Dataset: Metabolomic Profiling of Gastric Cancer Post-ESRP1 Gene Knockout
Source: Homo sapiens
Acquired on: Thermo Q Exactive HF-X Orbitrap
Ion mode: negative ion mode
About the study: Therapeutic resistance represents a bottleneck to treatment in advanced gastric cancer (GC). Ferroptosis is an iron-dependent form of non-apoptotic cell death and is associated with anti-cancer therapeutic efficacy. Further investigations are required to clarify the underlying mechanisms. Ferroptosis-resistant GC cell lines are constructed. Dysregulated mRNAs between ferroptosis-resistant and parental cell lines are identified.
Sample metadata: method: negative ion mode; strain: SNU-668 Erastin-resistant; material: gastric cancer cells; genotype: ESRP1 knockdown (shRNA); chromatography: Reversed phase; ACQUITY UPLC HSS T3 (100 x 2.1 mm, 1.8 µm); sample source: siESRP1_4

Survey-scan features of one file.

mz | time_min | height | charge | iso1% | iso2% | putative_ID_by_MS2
99.9247 | 6.40 | 9.0e6 | - | - | - |
333.2200 | 6.40 | 7.1e6 | - | - | - |
94.9240 | 6.41 | 1.3e7 | - | - | - |
134.8937 | 6.41 | 1.1e8 | - | - | - |
115.9197 | 6.41 | 7.9e7 | - | - | - |
162.8382 | 6.41 | 3.1e7 | - | - | - |
116.9275 | 6.41 | 2.6e7 | - | - | - |
100.9325 | 6.41 | 2.0e7 | - | - | - |
116.9198 | 6.41 | 9.5e6 | - | - | - |
285.2434 | 6.42 | 2.0e7 | 1 | 18 | 2 |
480.3087 | 6.42 | 1.1e7 | 1 | 32 | - |
162.8382 | 6.44 | 3.0e7 | - | - | - |
119.9459 | 6.44 | 2.0e7 | - | - | - |
577.3439 | 6.45 | 4.7e6 | 1 | 45 | 32 |
113.9252 | 6.45 | 4.4e6 | - | - | - |
94.9240 | 6.45 | 1.4e7 | - | - | - |
99.9247 | 6.46 | 8.5e6 | - | - | - |
486.2852 | 6.47 | 5.0e6 | - | - | - |
209.9485 | 6.47 | 4.3e6 | - | - | - |
464.3138 | 6.48 | 6.6e6 | 1 | 21 | - | C23H47NO6P-
299.2590 | 6.49 | 4.7e7 | 1 | 20 | 3 |
335.2357 | 6.49 | 4.9e6 | 1 | 21 | 27 |
485.2818 | 6.50 | 1.5e7 | - | - | - |
108.9009 | 6.50 | 4.1e6 | - | - | - |
158.9747 | 6.51 | 1.2e8 | 1 | 3 | 3 |
155.8647 | 6.51 | 2.2e7 | - | - | - |
159.9748 | 6.51 | 1.4e7 | 1 | 11 | - |
78.9178 | 6.51 | 5.5e6 | - | - | - |
113.9252 | 6.51 | 4.7e6 | - | - | - |
172.8417 | 6.51 | 4.5e6 | - | - | - |
100.9325 | 6.52 | 2.0e7 | - | - | - |
132.9225 | 6.52 | 1.8e7 | - | - | - |
156.9802 | 6.52 | 6.3e6 | - | - | - |
102.9557 | 6.53 | 9.3e6 | - | - | - |
112.9846 | 6.53 | 7.7e6 | - | - | - |
94.9240 | 6.53 | 1.7e7 | - | - | - |
80.9738 | 6.56 | 2.9e7 | - | - | - |
80.9157 | 6.57 | 6.5e6 | - | - | - |
92.9269 | 6.58 | 2.9e7 | - | - | - |
94.9240 | 6.58 | 1.9e7 | - | - | - |
102.9557 | 6.58 | 9.9e6 | - | - | - |
78.9178 | 6.58 | 5.1e6 | - | - | - |
112.9845 | 6.60 | 7.9e6 | - | - | - |
89.0233 | 6.62 | 9.5e6 | - | - | - |
99.9248 | 6.64 | 5.7e6 | - | - | - |
792.5306 | 6.64 | 4.7e6 | 1 | 62 | 42 |
80.9738 | 6.65 | 3.3e7 | - | - | - |
82.9708 | 6.65 | 1.4e7 | - | - | - |
112.9846 | 6.66 | 1.0e7 | - | - | - |
89.0233 | 6.66 | 9.3e6 | - | - | - |
80.9157 | 6.68 | 6.9e6 | - | - | - |
78.9178 | 6.68 | 6.2e6 | - | - | - |
100.9325 | 6.70 | 1.3e7 | - | - | - |
766.5151 | 6.70 | 4.1e6 | 1 | 52 | 36 |
80.9157 | 6.71 | 7.8e6 | - | - | - |
116.9198 | 6.72 | 7.8e6 | - | - | - |
112.9846 | 6.75 | 1.2e7 | - | - | - |
99.9248 | 6.75 | 7.5e6 | - | - | - |
102.9557 | 6.77 | 1.0e7 | - | - | - |
104.9528 | 6.77 | 3.9e6 | - | - | - |
116.9198 | 6.80 | 8.3e6 | - | - | - |
80.9157 | 6.80 | 7.6e6 | - | - | - |
129.9748 | 6.82 | 4.5e6 | - | - | - |
99.9247 | 6.83 | 8.8e6 | - | - | - |
80.9157 | 6.83 | 8.1e6 | - | - | - |
78.9178 | 6.83 | 6.7e6 | - | - | - |
80.9738 | 6.87 | 3.3e7 | - | - | - |
100.9325 | 6.88 | 1.8e7 | - | - | - |
91.0026 | 6.89 | 2.3e7 | - | - | - |
116.9198 | 6.89 | 9.3e6 | - | - | - |
113.9252 | 6.89 | 4.4e6 | - | - | - |
104.9528 | 6.89 | 4.1e6 | - | - | - |
94.9240 | 6.92 | 1.9e7 | - | - | - |
135.9200 | 6.92 | 4.0e6 | - | - | - |
100.9325 | 6.93 | 1.9e7 | - | - | - |
99.9247 | 6.93 | 9.3e6 | - | - | - |
80.9157 | 6.93 | 8.0e6 | - | - | - |
102.9557 | 6.94 | 1.2e7 | - | - | - |
99.9248 | 6.98 | 9.2e6 | - | - | - |
116.9198 | 6.99 | 9.6e6 | - | - | - |
108.9009 | 7.00 | 6.3e6 | - | - | - |
100.9325 | 7.01 | 2.0e7 | - | - | - |
80.9157 | 7.01 | 8.0e6 | - | - | - |
80.9738 | 7.02 | 3.7e7 | - | - | - |
104.9528 | 7.02 | 4.0e6 | - | - | - |
146.9651 | 7.03 | 1.1e8 | - | - | - |
115.9197 | 7.03 | 7.9e7 | - | - | - |
129.9748 | 7.03 | 5.0e6 | - | - | - |
113.9252 | 7.03 | 4.7e6 | - | - | - |
144.9225 | 7.06 | 6.8e6 | - | - | - |
129.9747 | 7.06 | 5.1e6 | - | - | - |
116.9198 | 7.07 | 9.8e6 | - | - | - |
112.9846 | 7.09 | 1.2e7 | - | - | - |
104.9528 | 7.09 | 4.6e6 | - | - | - |
113.9252 | 7.11 | 4.2e6 | - | - | - |
80.9738 | 7.13 | 3.5e7 | - | - | - |
80.9157 | 7.14 | 8.4e6 | - | - | - |
78.9178 | 7.14 | 7.6e6 | - | - | - |
121.9430 | 7.15 | 1.4e7 | - | - | - |
102.9557 | 7.16 | 1.3e7 | - | - | - |
104.9528 | 7.19 | 4.6e6 | - | - | - |
113.9252 | 7.19 | 4.2e6 | - | - | - |
129.9748 | 7.19 | 5.3e6 | - | - | - |
146.9650 | 7.20 | 1.2e8 | - | - | - |
116.9198 | 7.20 | 8.9e6 | - | - | - |
104.9528 | 7.22 | 5.1e6 | - | - | - |
119.9460 | 7.23 | 4.4e7 | - | - | - |
102.9558 | 7.23 | 1.4e7 | - | - | - |
121.9430 | 7.23 | 1.6e7 | - | - | - |
129.9748 | 7.23 | 4.7e6 | - | - | - |
92.9269 | 7.26 | 4.1e7 | - | - | - |
104.9528 | 7.26 | 4.5e6 | - | - | - |
91.0026 | 7.27 | 1.7e7 | - | - | - |
112.9846 | 7.27 | 8.5e6 | - | - | - |
96.9210 | 7.27 | 4.9e6 | - | - | - |
94.9240 | 7.27 | 2.9e7 | - | - | - |
82.9708 | 7.29 | 1.7e7 | - | - | - |
108.9009 | 7.29 | 1.3e7 | - | - | - |
110.8979 | 7.29 | 8.4e6 | - | - | - |
80.9738 | 7.30 | 4.0e7 | - | - | - |
135.9200 | 7.30 | 6.9e6 | - | - | - |
162.9390 | 7.30 | 4.5e6 | - | - | - |
80.9157 | 7.31 | 1.2e7 | - | - | - |
78.9178 | 7.31 | 8.0e6 | - | - | - |
296.9100 | 7.32 | 5.4e6 | - | - | - |
124.9830 | 7.32 | 5.2e6 | - | - | - |
243.7548 | 7.32 | 4.1e6 | - | - | - |
209.9485 | 7.33 | 8.5e8 | 1 | 12 | 14 |
197.8074 | 7.33 | 2.5e8 | - | - | - |
195.8103 | 7.33 | 1.9e8 | 1 | 2 | - |
199.8044 | 7.33 | 1.2e8 | 1 | 3 | 21 |
193.8149 | 7.33 | 1.3e7 | - | - | - |
207.8107 | 7.33 | 7.7e6 | - | - | - |
198.8077 | 7.33 | 5.9e6 | - | - | - |
226.8793 | 7.33 | 5.9e6 | - | - | - |
211.8051 | 7.33 | 5.0e6 | - | - | - |
241.7576 | 7.33 | 5.0e6 | - | - | - |
153.8677 | 7.34 | 4.8e7 | - | - | - |
155.8647 | 7.34 | 3.0e7 | - | - | - |
174.8388 | 7.34 | 2.9e7 | - | - | - |
172.8416 | 7.34 | 2.8e7 | - | - | - |
176.8358 | 7.34 | 9.1e6 | - | - | - |
228.8771 | 7.34 | 6.0e6 | - | - | - |
154.8678 | 7.34 | 5.8e6 | - | - | - |
157.8618 | 7.34 | 5.0e6 | - | - | - |
313.9006 | 7.34 | 4.3e6 | 1 | 32 | 65 |
156.8649 | 7.34 | 4.0e6 | - | - | - |
303.8715 | 7.35 | 2.5e7 | 1 | 28 | 97 |
186.9239 | 7.35 | 1.8e7 | - | - | - |
164.8353 | 7.35 | 1.3e7 | - | - | - |
307.8659 | 7.35 | 8.2e6 | 1 | 17 | - |
282.8550 | 7.35 | 5.1e6 | - | - | - |
182.9294 | 7.35 | 4.2e8 | 1 | 13 | 44 |
278.8497 | 7.35 | 6.2e7 | 1 | 24 | 48 |
276.8526 | 7.35 | 4.9e7 | 1 | 26 | - |
160.8411 | 7.35 | 3.9e7 | - | - | - |
162.8382 | 7.35 | 3.5e7 | - | - | - |
131.8889 | 7.35 | 2.3e7 | - | - | - |
286.8814 | 7.35 | 2.1e7 | 1 | 22 | 86 |
192.9582 | 7.35 | 1.6e7 | 1 | 12 | 12 |
282.8442 | 7.35 | 7.4e6 | 1 | 18 | 25 |
374.7693 | 7.35 | 6.9e6 | 1 | 41 | 51 |
290.8757 | 7.35 | 5.4e6 | 1 | 23 | - |
259.8625 | 7.36 | 4.5e7 | 1 | 24 | - |
139.9208 | 7.36 | 2.1e7 | 1 | 7 | 66 |
265.8540 | 7.36 | 6.1e6 | - | - | - |
370.7750 | 7.36 | 4.8e6 | - | - | - |
138.9200 | 7.37 | 1.5e8 | 1 | 1 | 1 |
261.8596 | 7.37 | 5.7e7 | 1 | 21 | 41 |
142.9143 | 7.37 | 3.1e7 | 1 | 10 | 10 |
372.7721 | 7.37 | 8.7e6 | - | - | - |
343.7562 | 7.37 | 7.3e6 | - | - | - |
154.9692 | 7.37 | 6.0e6 | - | - | - |
249.8336 | 7.38 | 8.8e7 | 1 | 26 | - |
80.9738 | 7.38 | 3.6e7 | - | - | - |
255.8250 | 7.38 | 2.7e7 | 1 | 21 | 22 |
345.7533 | 7.38 | 1.8e7 | 1 | 33 | 109 |
316.7372 | 7.38 | 1.7e7 | - | - | - |
312.7943 | 7.38 | 1.2e7 | - | - | - |
424.6830 | 7.38 | 7.9e6 | - | - | - |
306.7598 | 7.38 | 6.3e6 | 1 | 32 | 25 |
332.7574 | 7.38 | 5.8e6 | 1 | 33 | - |
406.7170 | 7.38 | 5.2e6 | - | - | - |
434.7115 | 7.38 | 4.8e6 | - | - | - |
436.7087 | 7.38 | 4.3e6 | - | - | - |
326.7660 | 7.38 | 3.9e6 | - | - | - |
224.8116 | 7.39 | 2.6e8 | 1 | 24 | 77 |
128.8911 | 7.39 | 2.0e8 | 1 | 13 | 106 |
222.8144 | 7.39 | 1.4e8 | 1 | 25 | - |
251.8307 | 7.39 | 1.4e8 | 1 | 24 | 61 |
132.8854 | 7.39 | 8.4e7 | 1 | 13 | 18 |
320.7314 | 7.39 | 5.0e7 | 1 | 34 | 65 |
318.7343 | 7.39 | 4.5e7 | - | - | - |
159.9046 | 7.39 | 4.4e7 | 1 | 8 | 9 |
302.7654 | 7.39 | 3.0e7 | 1 | 34 | 59 |
300.7683 | 7.39 | 2.9e7 | - | - | - |
319.7352 | 7.39 | 1.7e7 | - | - | - |
324.7258 | 7.39 | 1.6e7 | 1 | 30 | 40 |
298.7712 | 7.39 | 1.2e7 | - | - | - |
349.7475 | 7.39 | 1.1e7 | 1 | 38 | 35 |
301.7691 | 7.39 | 1.1e7 | - | - | - |
327.7872 | 7.39 | 7.9e6 | 1 | 33 | 81 |
317.7380 | 7.39 | 7.4e6 | - | - | - |
422.6857 | 7.39 | 5.2e6 | - | - | - |
299.7721 | 7.39 | 5.1e6 | - | - | - |
206.8454 | 7.39 | 4.3e6 | - | - | - |
325.7901 | 7.39 | 4.3e6 | - | - | - |
432.7144 | 7.39 | 4.2e6 | 1 | 44 | - |
396.6879 | 7.39 | 4.1e6 | - | - | - |
428.6773 | 7.39 | 4.1e6 | - | - | - |
140.9171 | 7.39 | 1.2e8 | 1 | 12 | - |
228.8058 | 7.39 | 8.8e7 | 1 | 22 | 27 |
110.9249 | 7.39 | 1.8e7 | 1 | 11 | 77 |
330.7603 | 7.39 | 1.0e7 | - | - | - |
328.7632 | 7.39 | 9.2e6 | - | - | - |
152.9721 | 7.39 | 8.1e6 | - | - | - |
426.6798 | 7.39 | 6.0e6 | - | - | - |
314.7915 | 7.39 | 5.8e6 | 1 | 34 | 40 |
408.7140 | 7.39 | 4.7e6 | - | - | - |
427.6804 | 7.39 | 3.8e6 | - | - | - |
329.7642 | 7.39 | 3.8e6 | - | - | - |
155.9103 | 7.40 | 2.3e8 | 1 | 13 | 76 |
234.8404 | 7.40 | 1.7e8 | 1 | 23 | 65 |
232.8433 | 7.40 | 1.1e8 | 1 | 26 | - |
238.8347 | 7.40 | 3.7e7 | 1 | 18 | 17 |
308.8001 | 7.40 | 7.6e6 | - | - | - |
338.7918 | 7.40 | 6.6e6 | - | - | - |
264.8575 | 7.40 | 5.4e6 | - | - | - |
313.7950 | 7.40 | 4.7e6 | - | - | - |
404.7195 | 7.40 | 3.9e6 | - | - | - |
310.7972 | 7.41 | 1.6e7 | 1 | 33 | - |
446.7377 | 7.41 | 6.6e6 | 1 | 47 | 43 |
340.7889 | 7.41 | 5.6e6 | - | - | - |
440.7460 | 7.41 | 4.5e6 | 1 | 44 | - |
348.8207 | 7.42 | 1.2e7 | 1 | 38 | 69 |
442.7432 | 7.42 | 9.8e6 | 1 | 48 | 104 |
454.7692 | 7.42 | 8.9e6 | 1 | 46 | 57 |
346.8235 | 7.42 | 8.7e6 | 1 | 38 | - |
452.7720 | 7.42 | 8.3e6 | - | - | - |
320.8259 | 7.42 | 4.4e6 | - | - | - |
453.7730 | 7.42 | 4.2e6 | - | - | - |
450.7747 | 7.42 | 3.9e6 | - | - | - |
244.8694 | 7.42 | 1.4e8 | 1 | 22 | 47 |
242.8722 | 7.42 | 1.1e8 | 1 | 24 | - |
269.8914 | 7.42 | 2.8e7 | 1 | 27 | 94 |
165.9391 | 7.42 | 2.3e7 | 1 | 13 | 43 |
248.8638 | 7.42 | 1.4e7 | 1 | 15 | 11 |
358.8496 | 7.42 | 1.2e7 | 1 | 38 | 60 |
356.8524 | 7.42 | 9.6e6 | - | - | - |
462.8010 | 7.42 | 9.5e6 | 1 | 50 | 87 |
273.8857 | 7.42 | 9.3e6 | - | - | - |
460.8037 | 7.42 | 5.2e6 | - | - | - |
357.8535 | 7.42 | 4.3e6 | - | - | - |
148.9489 | 7.43 | 9.9e7 | 1 | 1 | 42 |
472.8296 | 7.43 | 9.5e6 | - | - | - |
120.9537 | 7.43 | 8.6e6 | 1 | 13 | 42 |
474.8269 | 7.43 | 5.6e6 | 1 | 49 | 34 |
470.8322 | 7.43 | 5.5e6 | - | - | - |
586.8103 | 7.43 | 5.4e6 | - | - | - |
473.8305 | 7.43 | 5.4e6 | - | - | - |
588.8077 | 7.43 | 5.1e6 | 1 | 37 | 36 |
578.7787 | 7.43 | 4.2e6 | 1 | 49 | - |
576.7813 | 7.43 | 4.2e6 | - | - | - |
306.9390 | 7.43 | 4.0e6 | 1 | 29 | 26 |
252.9012 | 7.44 | 1.4e8 | 1 | 26 | 89 |
158.9777 | 7.44 | 1.0e8 | 1 | 2 | 14 |
262.9300 | 7.44 | 8.2e7 | 1 | 23 | 55 |
272.9588 | 7.44 | 4.2e7 | 1 | 27 | 28 |
256.8955 | 7.44 | 4.1e7 | 1 | 16 | 14 |
279.9200 | 7.44 | 3.4e7 | 1 | 26 | 60 |
376.9099 | 7.44 | 2.1e7 | - | - | - |
366.8810 | 7.44 | 2.0e7 | 1 | 40 | 101 |
378.9070 | 7.44 | 1.4e7 | 1 | 33 | 24 |
159.9782 | 7.44 | 1.3e7 | 1 | 16 | - |
149.9495 | 7.44 | 1.3e7 | - | - | - |
386.9388 | 7.44 | 1.2e7 | - | - | - |
377.9109 | 7.44 | 8.8e6 | - | - | - |
482.8585 | 7.44 | 8.7e6 | 1 | 52 | 47 |
370.8751 | 7.44 | 7.4e6 | 1 | 39 | 20 |
490.8900 | 7.44 | 7.0e6 | 1 | 41 | 78 |
480.8611 | 7.44 | 7.0e6 | - | - | - |
175.9679 | 7.44 | 6.2e6 | - | - | - |
289.9489 | 7.44 | 5.9e6 | - | - | - |
387.9401 | 7.44 | 5.7e6 | - | - | - |
234.9348 | 7.44 | 5.4e6 | 1 | 28 | 57 |
388.9360 | 7.44 | 5.3e6 | 1 | 31 | - |
481.8621 | 7.44 | 4.7e6 | - | - | - |
266.9245 | 7.45 | 8.1e6 | 1 | 15 | - |
130.9826 | 7.45 | 7.1e6 | 1 | 12 | 14 |
224.9059 | 7.45 | 6.8e6 | - | - | - |
226.9031 | 7.45 | 6.3e6 | 1 | 25 | 39 |
152.9434 | 7.45 | 4.7e6 | - | - | - |
151.9466 | 7.45 | 4.2e6 | - | - | - |
162.8417 | 7.47 | 2.1e7 | - | - | - |
164.8386 | 7.47 | 2.1e7 | - | - | - |
166.8350 | 7.47 | 8.9e6 | - | - | - |
161.8415 | 7.47 | 5.9e6 | - | - | - |
163.8388 | 7.47 | 4.5e6 | - | - | - |
168.8314 | 7.47 | 4.0e6 | - | - | - |
170.8324 | 7.48 | 1.2e7 | 1 | 5 | 53 |
168.8354 | 7.48 | 8.2e6 | - | - | - |
234.8405 | 7.50 | 4.6e7 | 1 | 23 | 67 |
232.8433 | 7.50 | 3.1e7 | 1 | 26 | - |
89.0233 | 7.50 | 8.7e6 | - | - | - |
310.7972 | 7.50 | 4.5e6 | 1 | 35 | 89 |
160.8412 | 7.50 | 9.2e7 | - | - | - |
162.8383 | 7.50 | 8.7e7 | - | - | - |
238.8348 | 7.50 | 9.8e6 | 1 | 17 | 20 |
158.8459 | 7.50 | 6.3e6 | - | - | - |
302.7655 | 7.50 | 4.3e6 | - | - | - |
300.7683 | 7.50 | 4.2e6 | - | - | - |
164.8353 | 7.51 | 2.7e7 | - | - | - |
261.8597 | 7.51 | 8.5e6 | 1 | 26 | 51 |
259.8625 | 7.51 | 6.3e6 | - | - | - |
224.8116 | 7.52 | 1.5e7 | 1 | 27 | 80 |
318.7343 | 7.52 | 5.0e6 | - | - | - |
222.8144 | 7.53 | 8.0e6 | - | - | - |
320.7314 | 7.53 | 5.2e6 | 1 | 35 | 72 |
91.0026 | 7.54 | 4.6e7 | - | - | - |
228.8059 | 7.54 | 5.4e6 | - | - | - |
94.9240 | 7.54 | 4.3e6 | - | - | - |
92.9269 | 7.54 | 6.2e6 | - | - | - |
182.9294 | 7.55 | 5.4e7 | 1 | 13 | 43 |
153.8677 | 7.56 | 1.6e7 | - | - | - |
155.8647 | 7.56 | 1.1e7 | - | - | - |
172.8416 | 7.58 | 4.7e6 | - | - | - |
131.8890 | 7.59 | 6.3e6 | - | - | - |
174.8388 | 7.59 | 4.2e6 | - | - | - |
209.9485 | 7.60 | 2.6e7 | 1 | 12 | 15 |
89.0233 | 7.60 | 1.1e7 | - | - | - |
148.9488 | 7.61 | 2.6e7 | - | - | - |
110.9250 | 7.69 | 6.1e6 | - | - | - |
91.0026 | 7.70 | 4.6e7 | - | - | - |
110.9250 | 7.75 | 4.6e6 | - | - | - |
80.9738 | 7.77 | 5.4e6 | - | - | - |
128.8912 | 7.84 | 8.5e6 | - | - | - |
91.0026 | 7.85 | 4.4e7 | - | - | - |
92.9269 | 7.86 | 4.5e6 | - | - | - |
91.0026 | 7.89 | 4.8e7 | - | - | - |
158.9777 | 7.89 | 1.8e7 | - | - | - |
92.9269 | 7.92 | 4.4e6 | - | - | - |
91.0026 | 7.95 | 4.8e7 | - | - | - |
